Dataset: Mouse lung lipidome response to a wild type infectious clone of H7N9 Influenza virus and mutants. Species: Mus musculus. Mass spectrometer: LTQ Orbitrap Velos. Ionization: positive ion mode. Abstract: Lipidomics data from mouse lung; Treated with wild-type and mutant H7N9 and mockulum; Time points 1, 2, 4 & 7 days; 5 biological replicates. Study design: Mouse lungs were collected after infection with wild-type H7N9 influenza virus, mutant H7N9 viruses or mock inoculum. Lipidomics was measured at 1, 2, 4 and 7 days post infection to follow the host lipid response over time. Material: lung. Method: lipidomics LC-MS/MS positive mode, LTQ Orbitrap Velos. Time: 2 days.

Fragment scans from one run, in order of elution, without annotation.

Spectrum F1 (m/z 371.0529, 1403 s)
{"peak_list": {"328.9700": 100, "355.0624": 95, "259.1841": 29, "194.9609": 24, "353.1158": 23, "311.1057": 13, "294.9793": 12, "129.0062": 11, "241.0946": 10, "146.9980": 7, "354.2981": 5, "326.3110": 5, "325.3577": 4, "268.9687": 4, "352.2389": 3, "203.0884": 3, "310.3461": 2, "111.0126": 2}}

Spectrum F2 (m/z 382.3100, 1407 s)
{"peak_list": {"103.0234": 100, "364.2782": 49, "175.0213": 45, "337.1760": 39, "341.1550": 30, "322.2075": 24, "365.2235": 13, "382.3144": 9, "336.3154": 7, "325.1180": 6, "269.1346": 6, "294.2187": 6, "270.1692": 6, "323.1574": 5, "319.3666": 5, "347.2470": 5, "324.3188": 4, "284.2206": 4}}

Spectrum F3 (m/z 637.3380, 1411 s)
{"peak_list": {"353.1866": 100, "581.2825": 88, "637.3405": 81, "525.2215": 24, "165.0305": 16, "297.1242": 12, "581.1985": 9, "241.0616": 7, "525.1543": 6, "393.0851": 4, "229.0979": 3, "469.1560": 2, "239.0823": 2}}

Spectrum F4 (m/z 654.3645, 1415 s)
{"peak_list": {"637.3795": 100, "636.4832": 20, "591.5388": 18, "609.4966": 12, "469.3923": 9, "594.2089": 6, "573.4850": 5, "598.3633": 5, "608.7062": 4, "569.3755": 4, "596.4445": 4, "590.6217": 4, "556.5299": 3, "398.3731": 3, "513.4003": 3, "369.2069": 3, "262.0828": 3, "491.4162": 3}}

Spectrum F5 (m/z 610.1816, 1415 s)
{"peak_list": {"355.0687": 100, "285.0087": 30, "221.0835": 25, "299.0607": 19, "149.0443": 17, "281.0502": 14, "239.0942": 14, "400.9836": 11, "415.0353": 10, "184.0724": 9, "418.9933": 8, "344.9760": 5, "266.9978": 4, "167.0549": 4, "373.0811": 2, "225.0419": 2}}

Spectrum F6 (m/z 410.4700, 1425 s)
{"peak_list": {"410.4695": 100, "216.9334": 18, "392.3116": 12, "365.3163": 7, "393.2730": 4, "369.1391": 3, "350.2259": 3, "352.1761": 2, "347.1699": 2, "351.2094": 2, "375.3221": 1, "364.3318": 1, "368.3148": 1, "353.1640": 1, "311.1505": 1, "374.2741": 1, "125.0257": 1, "337.1939": 1}}

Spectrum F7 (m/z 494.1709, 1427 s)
{"peak_list": {"449.3539": 100, "476.3582": 96, "431.2822": 34, "475.3769": 23, "477.3799": 19, "445.3002": 8, "293.1771": 8, "307.2597": 8, "434.3969": 8, "184.0824": 7, "459.3915": 7, "420.3028": 7, "485.9886": 7, "141.1252": 6, "435.7763": 6, "239.0923": 5, "450.2674": 5, "436.4726": 5}}

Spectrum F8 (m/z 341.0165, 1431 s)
{"peak_list": {"323.2751": 100, "281.2731": 81, "325.0351": 69, "326.0461": 63, "299.3150": 56, "285.2534": 39, "322.3657": 26, "296.2308": 21, "267.2487": 19, "295.3239": 16, "305.2646": 15, "309.1763": 11, "229.1403": 9, "137.0791": 9, "249.2397": 8, "282.3108": 8, "209.1418": 8, "97.0210": 8}}

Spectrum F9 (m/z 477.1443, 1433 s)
{"peak_list": {"459.3714": 100, "460.3820": 89, "458.4435": 30, "417.3169": 18, "414.3879": 11, "419.3311": 11, "349.3068": 10, "434.4687": 9, "441.4221": 8, "431.4062": 8, "359.3360": 8, "432.3231": 7, "253.2775": 6, "283.2708": 6, "195.2396": 6, "379.3593": 5, "433.2414": 5, "393.2949": 5}}

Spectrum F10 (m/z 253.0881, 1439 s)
{"peak_list": {"235.1334": 100, "210.9871": 74, "194.9480": 54, "59.0446": 22, "217.2176": 18, "207.1810": 16, "193.0506": 14, "197.1847": 10, "177.0176": 8, "169.0209": 7, "151.1145": 7, "141.1132": 6, "139.0819": 5, "125.0605": 4, "165.1026": 4, "123.0441": 4, "225.0826": 4, "109.0373": 4}}

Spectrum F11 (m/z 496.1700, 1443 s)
{"peak_list": {"478.3609": 100, "451.3833": 21, "184.0364": 21, "479.3905": 13, "355.3305": 8, "433.3748": 7, "477.5206": 5, "436.4265": 3, "104.1236": 2, "480.3896": 2, "415.4569": 2, "435.4216": 2}}

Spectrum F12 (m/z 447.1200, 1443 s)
{"peak_list": {"361.0247": 100, "343.0145": 56, "149.0443": 29, "359.0268": 17, "360.0270": 15, "431.0845": 11, "342.0166": 9, "341.0182": 9, "151.0414": 8, "326.9821": 6, "225.0407": 5, "149.0220": 5, "150.0446": 4, "227.0389": 4, "167.0585": 4, "420.7166": 3, "196.0168": 3, "340.9099": 3}}

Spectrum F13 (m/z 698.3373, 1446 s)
{"peak_list": {"597.2169": 100, "653.2792": 63, "541.1556": 34, "184.0725": 12, "329.0969": 6, "409.0619": 3, "146.9815": 3, "385.1558": 3, "665.9927": 3, "311.2973": 3, "154.9953": 2, "321.2936": 2, "282.1570": 2, "394.3958": 2, "165.8799": 2, "571.0356": 2, "466.7354": 2}}

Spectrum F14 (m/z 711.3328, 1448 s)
{"peak_list": {"693.6204": 100, "613.5416": 69, "653.3920": 48, "651.5305": 48, "666.4775": 44, "635.4341": 32, "526.4608": 30, "702.7489": 28, "570.6021": 25, "637.4363": 22, "638.4281": 21, "581.4471": 20, "625.4568": 20, "518.5194": 19, "425.4636": 18, "621.5166": 18, "564.2133": 17, "413.4920": 17}}

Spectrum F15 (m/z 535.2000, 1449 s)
{"peak_list": {"517.4672": 100, "341.2043": 25, "475.2098": 21, "516.4269": 20, "518.3389": 16, "527.1241": 15, "490.3770": 14, "343.1530": 11, "459.3602": 11, "499.3791": 11, "479.3734": 10, "500.5032": 7, "461.4788": 6, "473.2810": 6, "295.2130": 6, "472.2242": 6, "503.4084": 5, "267.2278": 5}}

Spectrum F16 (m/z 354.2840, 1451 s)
{"peak_list": {"103.0868": 100, "175.0295": 64, "337.2219": 34, "336.3734": 13, "266.9359": 6, "309.1770": 3}}

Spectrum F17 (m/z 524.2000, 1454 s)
{"peak_list": {"506.3757": 100, "447.0829": 64, "183.9819": 21, "479.3130": 7, "505.5488": 6, "507.3376": 4, "339.3370": 4, "446.2775": 4, "461.4711": 3, "445.3613": 3}}

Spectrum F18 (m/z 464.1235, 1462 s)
{"peak_list": {"447.1495": 100, "446.4362": 90, "419.2986": 70, "445.4511": 40, "401.2425": 15, "334.2316": 12, "404.2999": 11, "123.0318": 7, "171.1569": 7, "421.3406": 7, "418.6824": 7, "447.8495": 7, "137.0518": 5, "400.4384": 5, "113.1042": 4, "428.3235": 4, "307.2679": 4, "157.1020": 4}}

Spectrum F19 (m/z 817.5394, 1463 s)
{"peak_list": {"219.1737": 100, "184.0727": 66, "336.1909": 45, "163.1113": 30, "386.1705": 19, "492.2112": 19, "364.1860": 15, "498.2942": 13, "632.5716": 9, "660.3973": 8, "554.3594": 8, "470.2271": 6, "185.0766": 6, "548.2725": 6, "207.1726": 6, "280.1292": 4, "381.2111": 4, "442.2309": 4}}

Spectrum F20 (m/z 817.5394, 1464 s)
{"peak_list": {"632.4108": 100, "761.5325": 73, "576.2666": 72, "688.3367": 25, "599.4473": 15, "799.5369": 14, "705.4880": 13, "582.4117": 10, "772.6154": 8, "800.5304": 7, "604.4194": 7, "633.3648": 5, "762.5214": 4, "760.8167": 3, "183.9801": 3, "470.2591": 3, "744.5608": 3, "219.1066": 3}}

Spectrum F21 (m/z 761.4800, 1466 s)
{"peak_list": {"716.4302": 100, "698.4019": 78, "183.9449": 20, "548.1143": 12, "576.3788": 12, "207.0368": 12, "410.1400": 11, "660.2410": 8, "743.6305": 8, "715.8070": 7, "642.3943": 6, "589.4947": 5, "604.2553": 5, "281.0495": 4, "717.3051": 4, "705.4421": 3, "432.1939": 3, "663.5483": 3}}

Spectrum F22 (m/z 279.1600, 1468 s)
{"peak_list": {"205.0363": 100, "261.2415": 59, "148.9875": 27, "243.2922": 13, "237.1989": 6, "223.2083": 6, "151.1327": 5, "167.0922": 4, "219.2064": 4, "173.1440": 4, "123.1322": 4, "209.2037": 3, "251.2511": 3, "109.0706": 3, "163.1934": 3, "221.2276": 3, "161.1014": 3, "177.2277": 2}}

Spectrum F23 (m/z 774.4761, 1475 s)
{"peak_list": {"756.6243": 100, "589.6283": 42, "716.3618": 26, "184.1018": 26, "757.6558": 18, "755.6732": 16, "676.6301": 13, "731.6270": 11, "653.4584": 11, "687.4835": 9, "717.4357": 9, "711.6293": 9, "339.3042": 9, "714.8176": 9, "633.6255": 9, "742.6727": 9, "698.5286": 7, "405.4428": 7}}

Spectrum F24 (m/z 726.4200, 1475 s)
{"peak_list": {"369.1813": 100, "447.1687": 30, "184.0724": 19, "181.0252": 14, "100.1113": 6, "500.3689": 5, "504.2192": 5, "134.0210": 5, "133.0846": 4, "468.9110": 4, "532.0434": 4, "637.0529": 4, "420.7148": 4, "435.4071": 4, "139.9710": 4, "252.9032": 4, "95.0897": 4, "328.0997": 4}}

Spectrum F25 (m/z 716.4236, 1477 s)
{"peak_list": {"671.3446": 100, "698.5093": 20, "410.1580": 18, "548.2504": 12, "207.0222": 11, "670.3794": 10, "699.5535": 8, "660.3783": 8, "531.4616": 7, "618.5106": 6, "609.4575": 5, "510.3482": 5, "672.4819": 5, "183.9402": 4, "657.4387": 4, "604.4500": 4, "503.3883": 4, "575.4789": 4}}

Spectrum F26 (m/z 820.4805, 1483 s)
{"peak_list": {"789.5056": 100, "773.4783": 77, "635.6210": 72, "802.4894": 63, "761.6306": 16, "784.6707": 12, "679.5564": 12, "733.5735": 12, "788.8119": 11, "762.5427": 11, "715.5800": 10, "634.6882": 10, "732.5516": 9, "803.5745": 8, "617.5721": 7, "650.6099": 7, "184.0239": 6, "701.4813": 5}}

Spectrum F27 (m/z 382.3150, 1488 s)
{"peak_list": {"103.0709": 100, "175.1084": 62, "364.2947": 51, "337.3123": 22, "365.3539": 19, "322.2169": 11, "347.3010": 6, "338.2555": 5, "340.2659": 5, "319.3214": 4, "150.8598": 4, "323.2915": 4, "101.0391": 4, "346.3280": 3, "336.2940": 3, "237.1608": 3, "297.1151": 3, "231.2903": 2}}

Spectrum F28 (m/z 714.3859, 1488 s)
{"peak_list": {"613.2661": 100, "669.3287": 98, "369.1812": 54, "557.2038": 28, "184.0723": 25, "313.1188": 9, "283.1098": 4, "181.0254": 4, "245.0919": 3, "219.1729": 3, "163.1107": 2}}

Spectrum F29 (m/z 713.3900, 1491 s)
{"peak_list": {"655.4766": 100, "695.4843": 31, "654.3571": 28, "668.4630": 21, "615.5891": 12, "653.4761": 10, "650.4064": 10, "696.5751": 9, "371.1033": 8, "667.7662": 7, "369.2403": 7, "639.5663": 6, "626.4618": 5, "521.4940": 5, "669.3596": 4, "519.1120": 4, "436.2312": 4, "451.3656": 4}}

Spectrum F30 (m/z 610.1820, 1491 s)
{"peak_list": {"355.0685": 100, "285.0086": 29, "221.0835": 27, "299.0605": 19, "149.0442": 15, "239.0938": 14, "281.0500": 12, "400.9834": 12, "415.0352": 11, "418.9932": 6, "344.9750": 6, "167.0547": 4, "266.9986": 3, "184.0733": 2, "225.0414": 2}}

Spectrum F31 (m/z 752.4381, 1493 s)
{"peak_list": {"653.2943": 100, "734.5350": 20, "392.2156": 14, "369.1178": 10, "707.4172": 10, "364.1794": 9, "689.4703": 9, "389.3808": 8, "735.3966": 6, "693.4642": 6, "720.4454": 4, "361.2601": 3, "567.3401": 3, "611.5747": 3, "692.5402": 3, "628.5110": 3, "654.4358": 3, "447.1186": 3}}

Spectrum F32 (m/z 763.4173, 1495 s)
{"peak_list": {"578.5635": 100, "577.5930": 17, "184.0608": 16, "745.5591": 16, "718.7113": 5, "579.3091": 5, "719.6610": 5, "744.6674": 4, "703.9258": 3, "731.6832": 3, "704.6521": 3, "622.5546": 3, "565.4819": 3, "185.0747": 2, "663.6619": 2, "665.6036": 2, "433.1207": 2, "631.5059": 2}}

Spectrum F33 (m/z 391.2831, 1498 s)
{"peak_list": {"279.0992": 100, "148.8933": 89, "113.0605": 34, "166.9407": 18, "261.0569": 17, "373.2616": 13, "277.8757": 3, "333.2854": 2}}

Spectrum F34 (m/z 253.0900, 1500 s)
{"peak_list": {"235.1735": 100, "211.0103": 97, "195.0433": 72, "217.2018": 31, "193.0833": 26, "169.1388": 12, "207.2020": 11, "236.0366": 11, "211.7904": 7, "165.1370": 7, "151.1223": 6, "141.0818": 5, "153.2027": 4, "175.0724": 4, "133.1766": 3, "177.1059": 3, "191.1858": 3, "125.0879": 3}}

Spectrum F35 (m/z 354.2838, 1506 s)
{"peak_list": {"103.0498": 100, "175.0058": 72, "337.2123": 41, "336.3634": 12, "266.9433": 9, "309.2969": 4}}

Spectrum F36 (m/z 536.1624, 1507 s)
{"peak_list": {"299.0608": 100, "281.0502": 69, "149.0443": 57, "415.0352": 46, "344.9751": 22, "318.1440": 18, "359.0275": 15, "167.0547": 12, "221.0836": 12, "341.0167": 10, "223.0627": 10, "239.0940": 6, "326.9648": 6, "225.0423": 3, "147.0647": 3, "219.1738": 3, "355.0685": 2, "104.1067": 2}}

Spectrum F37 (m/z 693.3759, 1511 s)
{"peak_list": {"675.5378": 100, "676.6064": 25, "508.5563": 21, "505.5511": 20, "630.6628": 20, "550.6191": 19, "635.5790": 19, "674.6995": 19, "657.6101": 18, "605.5833": 17, "634.4922": 16, "490.5028": 16, "551.4791": 15, "183.9635": 15, "633.5129": 14, "647.7201": 13, "239.1119": 11, "437.2593": 11}}

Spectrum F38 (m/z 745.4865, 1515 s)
{"peak_list": {"700.4773": 100, "644.5170": 93, "191.0419": 72, "588.1687": 32, "532.2699": 32, "643.8851": 27, "410.2445": 25, "727.5842": 22, "604.4868": 15, "531.5913": 11, "699.6304": 11, "647.5981": 10, "508.3763": 10, "685.5250": 10, "728.5900": 10, "686.8195": 9, "325.1697": 7, "184.0168": 6}}

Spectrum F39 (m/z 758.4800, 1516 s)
{"peak_list": {"183.9660": 100, "281.0508": 89, "503.0614": 84, "429.0752": 47, "740.4883": 21, "341.0098": 19, "699.5240": 18, "355.0586": 16, "504.2037": 13, "573.5059": 12, "415.0902": 9, "700.4298": 6, "741.5051": 5, "281.9635": 5, "430.0531": 5, "671.4882": 4, "482.2738": 4, "298.9164": 4}}

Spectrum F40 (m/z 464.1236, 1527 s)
{"peak_list": {"447.1880": 100, "446.4544": 71, "419.3643": 50, "445.4040": 49, "401.3162": 11, "404.4852": 8, "239.0717": 7, "427.8610": 6, "448.1229": 5, "334.2660": 4, "171.1100": 4, "417.4043": 4, "408.0627": 4, "123.1004": 3, "429.3894": 3, "193.1873": 3, "390.3735": 3, "386.3897": 3}}

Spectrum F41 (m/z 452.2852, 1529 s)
{"peak_list": {"407.1689": 100, "434.1962": 42, "435.2253": 28, "389.2748": 17, "258.1704": 10, "417.2994": 5, "392.2253": 4, "407.8162": 4, "416.2578": 4, "396.2108": 3, "293.1688": 3, "394.3263": 2, "137.1015": 2, "366.7825": 2, "401.2830": 2, "395.1233": 2, "191.1869": 2, "393.2691": 2}}

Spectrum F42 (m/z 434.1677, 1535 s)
{"peak_list": {"385.1094": 100, "416.9781": 31, "237.0406": 29, "415.3921": 2}}

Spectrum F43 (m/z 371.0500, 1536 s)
{"peak_list": {"328.9700": 100, "355.0905": 54, "259.1909": 35, "353.1738": 26, "194.9758": 24, "241.1060": 16, "294.9965": 11, "147.0670": 10, "128.9444": 9, "311.1164": 9, "329.6845": 6, "326.1351": 4, "313.1392": 4, "325.1615": 4, "283.0579": 4, "354.3845": 3, "203.0880": 3, "237.1137": 2}}

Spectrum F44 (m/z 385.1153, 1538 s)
{"peak_list": {"163.0600": 100, "324.3250": 36, "181.0704": 29, "299.0608": 22, "281.0502": 16, "149.0443": 14, "103.0751": 6, "237.0782": 6, "297.0457": 4, "167.0548": 3, "385.1187": 2, "95.0853": 2}}

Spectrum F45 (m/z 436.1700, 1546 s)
{"peak_list": {"387.1248": 100, "391.3045": 66, "419.1746": 31, "239.0479": 15, "418.4264": 13, "237.1118": 10, "417.4875": 7, "386.2798": 4, "387.9348": 4, "238.0860": 3, "100.1111": 2}}

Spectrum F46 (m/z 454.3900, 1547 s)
{"peak_list": {"135.0115": 100, "391.2164": 74, "409.3213": 56, "436.3225": 37, "437.2733": 24, "395.3600": 10, "408.7129": 9, "95.0785": 7, "438.0743": 6, "394.2811": 5, "348.3944": 4, "341.3051": 4, "418.3053": 3, "410.4090": 3, "153.0567": 3, "392.3363": 2, "419.2896": 2, "426.3839": 2}}

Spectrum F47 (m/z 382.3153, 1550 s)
{"peak_list": {"103.0399": 100, "175.0834": 52, "364.2920": 43, "337.3987": 34, "365.3527": 15, "322.3294": 7, "347.3990": 5, "324.3597": 5, "270.0843": 4, "269.1277": 4, "319.2629": 4, "338.3572": 4, "326.2290": 4, "213.2399": 4, "284.2717": 3, "325.2352": 3, "297.0923": 2, "205.2060": 2}}

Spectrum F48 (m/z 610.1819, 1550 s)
{"peak_list": {"355.0688": 100, "285.0087": 31, "221.0836": 27, "299.0608": 20, "149.0444": 16, "281.0502": 14, "239.0942": 14, "400.9834": 13, "415.0357": 8, "418.9944": 8, "344.9756": 6, "167.0545": 4, "266.9988": 4, "311.2924": 3, "225.0425": 3, "425.3236": 3, "184.0727": 2}}

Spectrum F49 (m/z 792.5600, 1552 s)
{"peak_list": {"184.0724": 100, "607.5549": 16, "185.0766": 12, "509.2028": 9, "191.1420": 8, "192.1455": 5, "465.2304": 4, "651.4732": 4, "716.4116": 3, "606.5418": 3, "186.0768": 3, "635.9769": 3, "145.9790": 2, "533.2571": 2, "631.9564": 2, "314.9055": 2, "608.5635": 2, "118.9572": 2}}

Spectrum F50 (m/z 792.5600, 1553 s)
{"peak_list": {"607.5653": 100, "774.5854": 32, "606.5490": 20, "716.5266": 13, "605.6254": 10, "761.5574": 9, "651.5225": 9, "745.4342": 5, "699.4861": 4, "184.0608": 3, "715.3790": 3, "700.4940": 3, "746.5033": 3, "669.5610": 3, "756.6334": 2, "775.6144": 2, "732.1989": 2, "660.5479": 2}}

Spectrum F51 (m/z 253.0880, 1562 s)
{"peak_list": {"235.1190": 100, "210.9575": 84, "194.9770": 60, "192.9924": 17, "217.1363": 14, "169.0734": 13, "207.1325": 11, "123.0714": 9, "197.2022": 7, "137.1477": 6, "235.9938": 5, "151.0434": 5, "153.0399": 4, "209.2066": 4, "175.0858": 3, "125.1178": 3, "225.2032": 3, "161.1481": 3}}

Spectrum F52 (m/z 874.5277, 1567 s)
{"peak_list": {"689.7180": 100, "856.5776": 62, "787.6625": 22, "838.7050": 16, "857.5972": 16, "816.5952": 12, "815.6365": 12, "590.3357": 7, "184.0056": 7, "773.6854": 6, "842.6853": 6, "707.7815": 5, "788.4718": 5, "769.5649": 5, "758.1702": 4, "799.7400": 4, "812.2322": 4, "789.5581": 4}}

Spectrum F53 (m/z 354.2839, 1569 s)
{"peak_list": {"103.0403": 100, "175.0529": 71, "337.2054": 30, "336.3581": 9, "267.0620": 6, "309.2062": 4}}

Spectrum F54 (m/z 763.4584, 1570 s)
{"peak_list": {"578.5447": 100, "745.4442": 21, "715.5117": 12, "577.4705": 10, "219.0946": 9, "698.5229": 9, "220.0496": 9, "183.9721": 8, "746.4877": 5, "221.1327": 4, "185.0899": 3, "718.5046": 3, "664.3557": 3, "282.0453": 3, "689.5294": 3, "705.5903": 2, "634.3788": 2, "704.5104": 2}}

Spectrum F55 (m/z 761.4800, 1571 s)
{"peak_list": {"219.1146": 100, "184.0168": 27, "744.3856": 26, "576.5592": 15, "688.4189": 15, "743.3093": 15, "203.1270": 8, "632.3810": 7, "283.1482": 7, "185.0816": 6, "506.2096": 5, "520.2279": 4, "505.1774": 4, "282.0884": 4, "718.5394": 4, "575.8027": 4, "179.1008": 3, "701.7164": 3}}

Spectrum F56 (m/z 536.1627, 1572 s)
{"peak_list": {"299.0608": 100, "281.0502": 79, "149.0443": 67, "344.9751": 36, "167.0547": 15, "415.0354": 13, "359.0272": 13, "221.0835": 12, "225.0421": 9, "223.0625": 9, "326.9643": 8, "341.0167": 8, "239.0940": 6, "147.0652": 4, "283.0289": 3, "355.0685": 2}}

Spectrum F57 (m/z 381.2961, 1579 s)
{"peak_list": {"363.2997": 100, "325.2421": 30, "364.2313": 14, "345.3690": 14, "321.2321": 13, "335.3143": 9, "336.3592": 8, "269.2705": 8, "323.2696": 6, "193.1389": 5, "337.2346": 5, "293.2370": 4, "281.2154": 4, "221.1996": 4, "151.1643": 4, "339.3053": 4, "295.2787": 3, "249.2139": 3}}

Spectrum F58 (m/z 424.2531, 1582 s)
{"peak_list": {"406.3300": 100, "407.3107": 88, "379.2957": 51, "364.4028": 27, "361.3029": 27, "230.2555": 22, "365.3613": 12, "378.4606": 12, "405.4493": 11, "388.3625": 10, "312.3657": 10, "389.3270": 10, "99.0826": 9, "366.3889": 8, "368.4042": 7, "350.3008": 6, "342.9923": 6, "324.1299": 6}}

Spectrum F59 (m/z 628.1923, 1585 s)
{"peak_list": {"371.0828": 100, "223.0210": 35, "445.1312": 31, "593.1336": 28, "341.3277": 22, "355.0482": 21, "611.2916": 11, "610.5239": 6, "206.9537": 6, "389.1600": 4, "342.3058": 4, "297.1492": 4, "372.0633": 2}}

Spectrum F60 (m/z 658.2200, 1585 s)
{"peak_list": {"373.0512": 100, "371.0642": 56, "447.0710": 48, "595.0538": 41, "372.0912": 40, "357.0480": 33, "223.0010": 28, "355.0607": 21, "445.0681": 15, "356.0565": 14, "224.9927": 13, "446.1174": 13, "223.9954": 11, "207.0455": 10, "208.9864": 5, "299.0606": 4, "297.0798": 4, "431.1429": 4}}

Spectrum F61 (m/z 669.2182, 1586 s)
{"peak_list": {"571.4918": 100, "651.4671": 99, "650.5728": 55, "613.4317": 48, "484.3761": 47, "611.4979": 44, "652.5734": 40, "609.6479": 34, "549.5625": 27, "400.0314": 24, "583.4142": 24, "624.5070": 22, "593.0895": 20, "581.3975": 20, "595.7741": 19, "575.4699": 18, "639.4272": 18, "605.4607": 17}}

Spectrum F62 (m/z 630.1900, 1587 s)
{"peak_list": {"373.0970": 100, "371.1184": 65, "595.1163": 62, "447.1235": 45, "223.1003": 39, "372.1177": 33, "613.3500": 21, "225.0403": 21, "357.0488": 19, "355.1095": 17, "445.1410": 16, "224.1595": 12, "356.1205": 12, "446.1999": 11, "341.3628": 11, "612.5306": 10, "241.0886": 9, "611.5946": 9}}

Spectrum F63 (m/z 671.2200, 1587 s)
{"peak_list": {"653.5715": 100, "573.4532": 86, "613.3696": 29, "313.0804": 25, "652.4329": 24, "572.6094": 22, "654.4266": 20, "635.5999": 18, "415.2504": 18, "626.4905": 17, "557.1197": 17, "611.4979": 16, "551.7220": 14, "625.4422": 13, "392.2827": 11, "607.8398": 11, "307.1853": 11, "371.1592": 10}}

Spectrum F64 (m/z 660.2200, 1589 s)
{"peak_list": {"373.1329": 100, "375.0834": 68, "374.0877": 47, "597.2062": 42, "449.1713": 36, "357.0781": 35, "372.2025": 29, "447.1029": 26, "225.0469": 25, "359.0960": 24, "448.1441": 21, "358.0989": 21, "223.0823": 18, "371.1325": 17, "356.1078": 12, "224.0306": 12, "209.0793": 12, "226.0331": 9}}

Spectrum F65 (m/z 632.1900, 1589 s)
{"peak_list": {"597.2035": 100, "373.0708": 86, "375.1403": 66, "615.3345": 47, "374.1324": 34, "449.2208": 34, "614.5720": 34, "225.0035": 31, "392.3024": 29, "448.2306": 27, "447.3019": 23, "613.5531": 22, "357.1077": 22, "359.1302": 21, "372.1617": 21, "533.4461": 20, "534.5295": 17, "223.0161": 17}}

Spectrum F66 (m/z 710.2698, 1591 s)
{"peak_list": {"692.2863": 100, "647.5973": 65, "525.4089": 56, "665.6062": 39, "445.1669": 37, "355.0880": 35, "623.5718": 31, "625.0789": 29, "223.2066": 28, "693.3384": 28, "680.2754": 27, "489.4099": 26, "650.4346": 24, "429.1625": 23, "593.1052": 21, "566.3853": 21, "651.7213": 21, "674.2722": 20}}

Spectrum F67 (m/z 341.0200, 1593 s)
{"peak_list": {"285.1961": 100, "324.8514": 66, "323.1718": 65, "267.2163": 56, "281.2281": 39, "325.9192": 24, "111.1299": 23, "97.0706": 22, "109.0480": 20, "299.2272": 16, "137.0893": 13, "305.2918": 13, "123.1355": 13, "249.1903": 12, "295.2602": 12, "322.2609": 12, "151.1224": 10, "296.2111": 9}}

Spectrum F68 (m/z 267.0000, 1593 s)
{"peak_list": {"266.9982": 100, "250.9660": 2, "169.0855": 1, "249.1822": 1, "98.9840": 1, "116.9676": 1, "95.0848": 1, "239.1992": 1}}

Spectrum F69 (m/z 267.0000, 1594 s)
{"peak_list": {"249.1933": 100, "231.2291": 34, "169.0814": 15, "207.2248": 15, "123.1134": 13, "250.1176": 10, "151.1751": 9, "211.1972": 9, "221.2090": 9, "203.2454": 7, "225.2703": 7, "239.2711": 6, "209.1479": 6, "248.2940": 5, "163.1173": 5, "155.0913": 4, "193.1130": 4, "147.0500": 3}}

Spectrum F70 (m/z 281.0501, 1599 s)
{"peak_list": {"281.0503": 100, "265.0190": 12, "266.9983": 3, "221.1389": 1, "179.0922": 1, "254.9615": 1, "109.1015": 1}}

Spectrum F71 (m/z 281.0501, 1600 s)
{"peak_list": {"263.2001": 100, "221.0918": 25, "245.2541": 16, "264.1078": 14, "239.0441": 11, "223.1048": 9, "235.2488": 9, "207.1365": 5, "169.1314": 5, "123.1631": 5, "195.0420": 4, "253.1179": 4, "137.1093": 4, "193.2046": 4, "240.2386": 3, "99.0743": 3, "197.2060": 3, "105.0828": 3}}

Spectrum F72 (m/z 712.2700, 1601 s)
{"peak_list": {"694.4285": 100, "649.4502": 37, "614.6562": 31, "695.6499": 26, "595.4002": 18, "631.6134": 18, "371.2470": 15, "625.4498": 13, "373.1346": 13, "667.5214": 13, "677.6208": 13, "666.6301": 12, "527.2568": 12, "654.4746": 12, "558.4813": 11, "572.4089": 11, "509.6114": 10, "553.6182": 10}}

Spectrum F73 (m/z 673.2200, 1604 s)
{"peak_list": {"655.5535": 100, "638.4797": 38, "656.6847": 27, "400.3375": 20, "399.3212": 18, "382.2343": 17, "532.5752": 15, "381.3978": 14, "613.6769": 13, "612.9033": 12, "484.4876": 12, "571.4973": 12, "574.4940": 11, "615.5168": 10, "184.0671": 10, "637.2902": 10, "337.3177": 9, "474.7114": 9}}

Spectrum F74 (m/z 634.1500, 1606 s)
{"peak_list": {"634.1584": 100, "617.4222": 5, "616.4303": 4, "615.5350": 2, "293.1678": 1, "574.4498": 1}}
